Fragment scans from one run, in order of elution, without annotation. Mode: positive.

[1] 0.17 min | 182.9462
149.9977 , 38
164.9950 , 48
165.0582 , 22
166.0610 , 59
166.9571 , 100
166.9680 , 20
166.9869 , 22
167.0166 , 28
168.0137 , 30
168.0570 , 31
168.9884 , 31
169.1108 , 30
178.9871 , 31
182.9461 , 21

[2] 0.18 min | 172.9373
153.9900 , 2
154.9616 , 2
154.9668 , 4
154.9797 , 3
154.9890 , 2
155.9734 , 6
156.9224 , 4
156.9618 , 4
156.9723 , 4
157.9731 , 3
158.0015 , 100
158.9606 , 63
159.0005 , 2

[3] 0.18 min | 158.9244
157.9639 , 2
158.0027 , 100
158.0961 , 86
158.9545 , 16
158.9646 , 31
159.0067 , 2
159.0261 , 2
159.0768 , 3
159.1016 , 11
159.1166 , 6

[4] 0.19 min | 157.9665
156.9737 , 2
156.9854 , 2
157.0469 , 16
157.0575 , 8
157.0874 , 4
157.1003 , 3
157.1063 , 2
157.1295 , 1
158.0021 , 99
158.0461 , 2
158.0526 , 2
158.0948 , 100
158.1165 , 2
158.1512 , 3

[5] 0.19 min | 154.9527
153.9637 , 4
153.9993 , 4
154.0754 , 9
154.1237 , 5
154.1582 , 5
154.9894 , 100
155.0205 , 3
155.0620 , 8
155.0845 , 5
155.1083 , 5
155.1533 , 4

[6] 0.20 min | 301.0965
172.8608 , 19
173.8734 , 13
174.8774 , 17
174.8872 , 11
186.9023 , 11
215.8638 , 11
217.8644 , 100
218.8622 , 12
218.8753 , 11
235.8761 , 9
243.8287 , 12
258.8851 , 49
262.8438 , 22
262.8635 , 33
263.8653 , 46
263.8804 , 11
266.9919 , 16
285.1641 , 10

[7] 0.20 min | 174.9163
155.9716 , 3
156.9642 , 3
158.0022 , 100
158.9610 , 83
159.0091 , 2
159.0792 , 3
159.9673 , 2

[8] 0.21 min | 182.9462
151.0344 , 16
152.9806 , 12
153.9343 , 8
154.9772 , 8
155.1299 , 9
159.9494 , 12
165.0961 , 10
166.9567 , 59
167.0110 , 100
168.9809 , 22
169.0091 , 23
178.9871 , 9
179.2212 , 8
182.9438 , 9

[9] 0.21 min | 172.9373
151.0591 , 2
154.9052 , 2
154.9651 , 7
154.9845 , 5
155.9753 , 6
155.9890 , 2
156.0060 , 4
156.9640 , 8
158.0023 , 100
158.9608 , 57
159.0781 , 4
159.1141 , 2

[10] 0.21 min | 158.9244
158.0006 , 80
158.0079 , 28
158.0547 , 2
158.0961 , 100
158.1507 , 2
158.9612 , 55
159.0059 , 10
159.0664 , 2
159.0807 , 3
159.0960 , 13
159.1138 , 8
159.1189 , 3

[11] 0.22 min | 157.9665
156.9603 , 2
156.9851 , 2
157.0463 , 24
157.0848 , 9
157.1029 , 4
157.1259 , 3
157.1338 , 2
157.1484 , 2
157.1910 , 2
158.0020 , 100
158.0436 , 2
158.0940 , 81
158.1199 , 2
158.1512 , 6

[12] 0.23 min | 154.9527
153.9595 , 8
154.0007 , 38
154.0620 , 4
154.0847 , 3
154.8966 , 3
154.9904 , 100
155.0264 , 3
155.0690 , 4
155.0854 , 5
155.1170 , 4

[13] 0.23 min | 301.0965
173.8654 , 10
217.8612 , 100
218.8755 , 16
219.9013 , 19
219.9397 , 12
226.8738 , 12
244.8631 , 14
245.0805 , 14
258.8771 , 15
258.8882 , 12
260.8757 , 11
260.8926 , 19
261.8709 , 21
262.8644 , 35
263.8678 , 95
268.0080 , 17
283.0522 , 20
285.1699 , 19

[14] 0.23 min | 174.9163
155.9747 , 4
156.9633 , 4
158.0010 , 100
158.9609 , 67
159.0067 , 3
159.0602 , 3
159.9646 , 2
160.0177 , 3

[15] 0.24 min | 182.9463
153.9781 , 23
154.0643 , 24
154.9958 , 46
159.9678 , 23
165.0374 , 38
165.9884 , 24
166.9532 , 21
167.0128 , 100
167.0619 , 23
168.1011 , 29
168.9893 , 92
178.9868 , 50

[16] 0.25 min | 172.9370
154.9695 , 13
154.9864 , 3
155.9726 , 10
155.9887 , 2
156.9659 , 7
158.0020 , 100
158.9604 , 50

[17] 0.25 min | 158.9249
157.9747 , 1
158.0017 , 100
158.0487 , 2
158.0943 , 88
158.1511 , 4
158.1563 , 2
158.9576 , 38
158.9655 , 27
158.9936 , 3
159.0067 , 6
159.0131 , 3
159.0743 , 3
159.1009 , 17
159.1147 , 15
159.1549 , 6

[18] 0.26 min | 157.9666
154.8525 , 100

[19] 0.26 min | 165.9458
150.9915 , 9
151.0337 , 15
151.9419 , 9
151.9484 , 8
152.0224 , 8
152.0460 , 25
154.9883 , 11
155.9739 , 100
156.0345 , 10
157.1844 , 8

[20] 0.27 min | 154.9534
153.9570 , 5
153.9965 , 14
154.0678 , 5
154.1186 , 5
154.9621 , 11
154.9874 , 100
154.9990 , 17
155.0853 , 9
155.1029 , 5

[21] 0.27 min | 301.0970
171.8759 , 15
172.8655 , 36
173.8691 , 66
174.8729 , 22
180.9999 , 19
215.8674 , 16
217.8489 , 28
217.8619 , 88
220.8611 , 47
242.9160 , 23
245.8694 , 16
258.8850 , 100
259.0164 , 28
259.8731 , 16
262.8499 , 66
262.8668 , 21
263.8615 , 53
263.8723 , 36

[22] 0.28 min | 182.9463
151.0086 , 49
151.0407 , 29
155.9709 , 43
156.9783 , 28
159.9736 , 34
165.0328 , 33
165.0506 , 47
166.9000 , 28
166.9629 , 100
167.0049 , 39
167.0179 , 55
167.1457 , 30
168.0123 , 29
168.9817 , 47
172.9666 , 43
172.9957 , 27
178.9854 , 27

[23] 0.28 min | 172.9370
154.9650 , 5
154.9834 , 2
154.9902 , 2
155.9706 , 7
156.9168 , 2
156.9616 , 6
158.0020 , 100
158.9612 , 66
159.0036 , 4

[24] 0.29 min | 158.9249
157.9729 , 2
158.0012 , 91
158.0436 , 2
158.0564 , 2
158.0957 , 100
158.1529 , 5
158.9595 , 35
158.9964 , 3
159.0031 , 3
159.0325 , 2
159.0591 , 1
159.0662 , 2
159.0764 , 7
159.0963 , 5
159.1053 , 8
159.1187 , 17
159.1615 , 2

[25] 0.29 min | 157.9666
156.9603 , 2
157.0454 , 19
157.0821 , 1
158.0029 , 100
158.0518 , 1
158.0956 , 76
158.1550 , 5

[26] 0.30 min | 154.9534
153.9970 , 12
154.0086 , 5
154.0458 , 4
154.0795 , 8
154.0886 , 5
154.1237 , 5
154.9600 , 9
154.9925 , 100
155.0765 , 4
155.0934 , 6

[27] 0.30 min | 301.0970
170.8681 , 19
171.8764 , 11
172.8586 , 12
174.8799 , 10
215.8597 , 9
217.8593 , 100
218.8625 , 12
218.8725 , 22
220.8720 , 16
246.8654 , 11
258.8874 , 26
260.8608 , 15
261.8609 , 12
262.8485 , 17
262.8594 , 13
263.8645 , 32
263.8809 , 19
284.0598 , 17

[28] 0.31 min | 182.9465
154.9897 , 63
159.0145 , 46
164.0708 , 34
165.0570 , 100
165.9883 , 35
166.9608 , 52
166.9799 , 35
166.9909 , 40
167.0094 , 96
167.0192 , 46
167.9389 , 53
169.0070 , 46
174.1790 , 35
176.1155 , 46

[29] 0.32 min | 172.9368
153.9438 , 2
154.9645 , 3
154.9711 , 11
155.9722 , 2
155.9791 , 3
156.9641 , 3
156.9763 , 3
158.0031 , 100
158.9609 , 62
159.0042 , 2

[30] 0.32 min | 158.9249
158.0027 , 100
158.0944 , 83
158.1062 , 24
158.1447 , 1
158.9590 , 38
158.9999 , 1
159.0083 , 1
159.0480 , 2
159.0783 , 3
159.0948 , 8
159.1040 , 11
159.1166 , 8

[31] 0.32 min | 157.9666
156.9620 , 1
156.9800 , 1
157.0387 , 7
157.0483 , 25
157.0788 , 2
157.0904 , 3
158.0023 , 100
158.0481 , 3
158.0951 , 95

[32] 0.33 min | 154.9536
153.9557 , 7
153.9972 , 34
154.0024 , 13
154.0786 , 4
154.1630 , 5
154.9628 , 4
154.9907 , 100
155.0959 , 7

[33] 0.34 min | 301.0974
172.8648 , 29
174.8765 , 24
215.8588 , 25
216.8618 , 37
217.8554 , 96
217.8682 , 98
218.8714 , 35
219.8998 , 31
220.8646 , 23
244.8667 , 32
258.8862 , 89
259.8906 , 19
261.8649 , 33
262.8584 , 100
263.8637 , 87
263.8754 , 38
282.0498 , 19
285.1703 , 24

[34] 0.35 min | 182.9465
150.0249 , 14
151.0323 , 22
159.9734 , 19
164.8490 , 21
164.9995 , 13
165.0727 , 16
165.9195 , 32
166.9599 , 29
167.0146 , 100
168.9866 , 35
169.1252 , 19
172.9299 , 21
176.2122 , 14
176.9941 , 20
177.0569 , 14
178.1983 , 16
180.2234 , 14
182.9498 , 21

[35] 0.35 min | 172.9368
154.9693 , 6
154.9926 , 6
155.9762 , 14
156.9681 , 7
158.0018 , 100
158.9598 , 44

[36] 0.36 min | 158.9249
154.9883 , 95
157.0864 , 100

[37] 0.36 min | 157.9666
156.9894 , 1
157.0463 , 27
157.0828 , 5
157.1040 , 4
157.1295 , 1
158.0010 , 100
158.0372 , 1
158.0487 , 1
158.0949 , 61
158.1465 , 1
158.1555 , 3

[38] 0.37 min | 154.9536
153.9639 , 11
153.9996 , 33
154.0721 , 6
154.1230 , 15
154.9641 , 7
154.9859 , 56
154.9940 , 100
155.0869 , 27
155.1068 , 6

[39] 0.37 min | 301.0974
172.8578 , 21
172.8669 , 11
173.8670 , 6
195.9128 , 7
201.0140 , 7
215.8621 , 12
215.8722 , 6
217.8598 , 100
218.8679 , 7
245.9016 , 6
256.8950 , 6
258.8869 , 36
262.8564 , 43
263.8526 , 9
263.8679 , 20
267.0002 , 8
268.9770 , 6
283.0650 , 6

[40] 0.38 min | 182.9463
149.9798 , 38
155.9901 , 42
165.0414 , 66
165.0483 , 62
165.1145 , 66
165.9850 , 34
166.0481 , 35
166.9553 , 35
167.0088 , 100
167.0218 , 38
167.9716 , 86
168.0485 , 58
168.9821 , 79
179.0043 , 35

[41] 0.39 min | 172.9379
154.9657 , 15
154.9851 , 6
155.9650 , 3
155.9757 , 10
156.9180 , 4
156.9277 , 2
156.9533 , 3
156.9640 , 10
158.0011 , 100
158.9609 , 60
159.0057 , 10

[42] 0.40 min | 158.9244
154.9713 , 100
157.0835 , 100

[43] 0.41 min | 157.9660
157.0444 , 12
157.0955 , 1
157.1032 , 2
158.0022 , 19
158.0958 , 100
158.1606 , 5

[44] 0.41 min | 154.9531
153.9616 , 24
154.0103 , 17
154.0351 , 94
154.0714 , 8
154.9884 , 100
154.9986 , 14
155.0360 , 8
155.0419 , 8
155.0951 , 17

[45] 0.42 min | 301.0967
168.0547 , 16
182.9592 , 15
184.9636 , 10
214.9092 , 13
216.0597 , 12
216.9097 , 11
217.9138 , 14
218.9037 , 22
222.9438 , 27
262.8561 , 11
268.9406 , 26
268.9572 , 19
282.0314 , 100
283.0223 , 11
283.0328 , 41
284.0303 , 54
286.0359 , 12
287.0848 , 10

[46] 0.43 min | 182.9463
151.0359 , 10
152.0307 , 3
153.0327 , 5
154.9744 , 2
165.0406 , 3
165.1254 , 2
167.0130 , 4
168.0444 , 39
168.0516 , 100
169.0414 , 4
169.0465 , 7
169.0549 , 16
169.0661 , 2

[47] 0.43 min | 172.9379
151.9676 , 2
154.0285 , 5
154.0375 , 3
154.0476 , 4
154.9506 , 3
154.9647 , 3
154.9713 , 3
155.9698 , 4
156.0134 , 37
156.9663 , 3
157.0227 , 6
158.0026 , 100
158.0724 , 2
158.9601 , 34
159.0126 , 4
159.0224 , 2
162.0903 , 2

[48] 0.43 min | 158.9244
158.0018 , 71
158.0948 , 100
158.1267 , 4
158.1491 , 5
158.8900 , 2
158.9590 , 37
159.0033 , 3
159.0706 , 2
159.0826 , 2
159.1008 , 11
159.1112 , 8
159.1204 , 2

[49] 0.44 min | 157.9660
151.9442 , 100

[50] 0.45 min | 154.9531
154.0132 , 40
154.0686 , 100
154.9910 , 26

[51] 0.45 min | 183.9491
167.0188 , 100

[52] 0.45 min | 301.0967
162.9393 , 20
168.9758 , 46
186.9152 , 46
233.0732 , 31
233.1142 , 20
235.9132 , 24
236.9081 , 100
236.9201 , 45
248.9280 , 43
254.8596 , 24
263.1225 , 27
263.1561 , 21
263.9874 , 30
266.9992 , 21
271.9550 , 21
281.2203 , 22
285.8957 , 26
286.1595 , 27

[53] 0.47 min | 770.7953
158.9647 , 13
226.9509 , 100
294.9336 , 2
362.9167 , 4
362.9295 , 11

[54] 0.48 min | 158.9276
152.9625 , 100

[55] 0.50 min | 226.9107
158.9681 , 3
184.9835 , 4
186.0770 , 3
186.9560 , 5
186.9694 , 4
187.0756 , 9
187.0838 , 9
188.0032 , 4
188.0265 , 3
190.0238 , 6
199.0236 , 6
199.0349 , 3
207.0468 , 8
207.0548 , 6
207.9178 , 5
208.0301 , 100
209.0297 , 13
210.0304 , 4

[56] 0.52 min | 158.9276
158.0062 , 13
158.0195 , 8
158.0283 , 20
158.0361 , 10
158.0972 , 100
158.1526 , 10
158.9610 , 5
158.9682 , 4
159.0611 , 4
159.0768 , 18
159.0847 , 7
159.0980 , 31
159.1055 , 14

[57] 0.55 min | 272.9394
156.0213 , 6
169.9646 , 8
181.9623 , 12
185.9580 , 19
200.9940 , 10
202.9638 , 7
203.9408 , 8
234.9868 , 11
236.0131 , 6
237.0051 , 100
238.0012 , 11
240.0974 , 13
241.0867 , 25
254.9575 , 11
256.9679 , 11
257.1150 , 19
257.1288 , 87
258.1092 , 39

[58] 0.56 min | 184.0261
155.8159 , 7
155.9768 , 9
158.0635 , 11
159.0888 , 8
159.9672 , 8
160.0791 , 10
163.0168 , 7
164.0374 , 9
166.0519 , 100
166.0616 , 39
166.9644 , 9
167.9735 , 77
167.9849 , 14
168.0260 , 25
168.9784 , 16
169.0306 , 8
169.0689 , 15
173.1010 , 12

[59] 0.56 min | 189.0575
151.0271 , 13
151.9518 , 4
152.0391 , 7
161.0510 , 4
169.9935 , 5
170.0820 , 4
170.9309 , 21
170.9389 , 11
171.0057 , 5
171.0156 , 4
171.0327 , 4
172.9555 , 60
172.9771 , 100
173.9828 , 4
175.9776 , 4
183.0480 , 8
189.0613 , 20

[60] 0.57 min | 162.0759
155.0105 , 13
156.0240 , 14
162.0746 , 100

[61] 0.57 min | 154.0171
151.0579 , 100

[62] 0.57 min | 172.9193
149.9967 , 3
154.9648 , 10
154.9748 , 7
155.0184 , 12
155.9504 , 3
155.9697 , 17
155.9770 , 11
156.0141 , 5
156.0246 , 5
156.0352 , 8
156.0675 , 7
156.9113 , 4
158.0034 , 100
158.9571 , 35
158.9665 , 21
159.0754 , 7

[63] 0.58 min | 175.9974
155.0157 , 3
156.0182 , 13
156.0297 , 3
156.0359 , 3
156.9266 , 9
156.9610 , 4
156.9689 , 4
157.9955 , 25
158.0050 , 75
158.0833 , 4
158.9607 , 100
159.0307 , 2
159.0806 , 4
160.9689 , 4
161.0272 , 10
161.0394 , 3
163.9798 , 2
164.0403 , 7

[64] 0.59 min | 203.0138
155.9621 , 38
158.1262 , 42
160.9695 , 69
160.9757 , 88
161.0322 , 86
163.0190 , 81
164.9018 , 74
170.9385 , 77
177.0282 , 32
184.9446 , 90
185.0021 , 48
185.1094 , 50
186.0737 , 62
186.9497 , 65
186.9604 , 53
186.9898 , 100
187.1548 , 43
188.0482 , 71

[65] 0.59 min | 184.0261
156.0794 , 89
159.0319 , 22
165.0373 , 36
165.9264 , 20
165.9812 , 20
166.9577 , 38
167.0210 , 88
167.9732 , 67
168.0256 , 32
168.0543 , 60
168.9795 , 35
169.0062 , 34
169.9904 , 100
177.1943 , 20
184.0278 , 55

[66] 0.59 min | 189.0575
150.9565 , 4
151.9439 , 7
151.9501 , 5
151.9905 , 3
152.9803 , 8
156.0331 , 7
157.9979 , 8
160.9543 , 4
170.9307 , 17
170.9396 , 14
170.9638 , 4
170.9784 , 9
171.0232 , 8
172.0184 , 5
172.0276 , 6
172.9491 , 7
172.9785 , 100
174.9832 , 6

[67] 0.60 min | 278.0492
277.0889 , 100
278.0925 , 12

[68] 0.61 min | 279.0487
155.0174 , 41
177.0343 , 37
201.0494 , 56
206.9929 , 64
207.0020 , 39
218.9964 , 100
236.0453 , 56
237.0075 , 45
261.0574 , 31

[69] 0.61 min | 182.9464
150.9752 , 12
151.9081 , 8
162.0921 , 12
164.1609 , 7
165.0554 , 9
167.0154 , 37
167.9733 , 100
168.0114 , 9
174.0473 , 10
175.0465 , 18

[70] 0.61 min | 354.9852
187.9766 , 2
188.9825 , 5
205.9870 , 8
205.9969 , 4
206.9936 , 25
207.9959 , 4
217.9892 , 6
218.9860 , 4
218.9963 , 10
221.0061 , 3
230.9938 , 7
233.0117 , 3
242.9959 , 2
249.0070 , 16
308.0196 , 4
309.0262 , 100
310.0333 , 8
311.0315 , 6

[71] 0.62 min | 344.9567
168.0660 , 5
168.9527 , 3
169.0663 , 70
169.0795 , 9
186.0709 , 5
186.0790 , 13
187.0794 , 100
204.9839 , 5
205.0346 , 4
214.9668 , 4
243.0405 , 6
262.9866 , 6
271.0416 , 4
275.9931 , 9
283.9950 , 5
285.0260 , 4
327.2909 , 7
329.1519 , 8

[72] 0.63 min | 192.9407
151.9505 , 2
152.9618 , 10
152.9717 , 4
152.9991 , 2
153.0091 , 3
153.0452 , 2
153.9506 , 3
153.9783 , 4
154.9663 , 100
155.0176 , 3
155.9745 , 66
174.0429 , 2
174.0579 , 2
183.0464 , 3

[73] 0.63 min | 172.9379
153.9825 , 3
154.9650 , 27
154.9756 , 6
155.9725 , 44
155.9839 , 7
156.9724 , 3
157.0060 , 12
157.0374 , 2
157.9763 , 5
158.0018 , 100
158.9583 , 33
159.0042 , 3

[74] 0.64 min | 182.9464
151.0352 , 10
151.9179 , 4
153.9590 , 20
159.1057 , 5
162.9773 , 5
165.9815 , 12
166.0565 , 17
166.9852 , 8
166.9928 , 15
167.0136 , 14
167.9730 , 100
168.9797 , 8
169.0766 , 12
171.0697 , 7

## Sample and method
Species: Zostera marina
Study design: Eelgrass (Zostera marina) leaf surface and whole tissue metabolites were compared across extraction methods by LC-MS/MS to understand chemical defence against epiphytic yeasts. Surface extracts were obtained by C18 adsorption or isopropanol dipping, and whole leaf extracts by methanol extraction before and after surface removal.
This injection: extract: leaf surface, isopropanol dipping; method: UPLC-QTOF DDA MS/MS, 1 uL injection; material: leaf
Study: Zostera 171106 CDWpeak 150-1200mz
MassIVE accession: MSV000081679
